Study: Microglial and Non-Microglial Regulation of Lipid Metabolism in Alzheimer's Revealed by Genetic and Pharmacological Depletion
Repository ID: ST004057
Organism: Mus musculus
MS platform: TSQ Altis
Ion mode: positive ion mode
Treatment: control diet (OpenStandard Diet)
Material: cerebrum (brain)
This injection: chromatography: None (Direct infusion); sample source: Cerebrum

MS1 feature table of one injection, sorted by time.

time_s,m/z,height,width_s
108,691.8,2.4e5,10
108,967.3,2.2e5,23
108,687.9,2.2e5,9
108,901.4,2.1e5,14
108,927.7,1.8e5,3
108,606.2,1.5e5,24
109,615.1,1.5e5,8
109,644.6,1.4e5,14
110,864.2,2.7e5,12
110,929.8,2.5e5,5
110,716.3,2.5e5,8
110,963.7,2.4e5,14
110,906.9,2.2e5,18
110,619.4,1.9e5,9
110,605.6,1.8e5,10
110,635.5,1.7e5,15
110,612.9,1.3e5,11
110,610.2,1.2e5,4
111,777.3,8.3e5,7
111,915.1,3.7e5,7
111,931.5,2.1e5,37
111,649.7,1.7e5,28
111,656.4,1.2e5,11
111,748.9,7.5e5,10
111,971.7,2.3e5,7
111,643.3,1.6e5,14
111,612.0,1.1e5,8
112,933.8,2.4e5,11
112,928.9,2.3e5,9
112,981.1,2.0e5,30
112,662.7,1.6e5,10
113,871.0,3.0e5,8
113,985.6,2.1e5,7
113,994.0,1.9e5,6
113,862.0,1.8e5,9
113,668.6,1.7e5,5
114,710.3,6.6e5,6
114,922.4,2.5e5,14
114,886.9,2.3e5,26
114,886.0,2.0e5,8
114,991.9,1.8e5,7
115,910.0,2.1e5,14
115,891.4,1.9e5,11
117,988.3,2.1e5,6
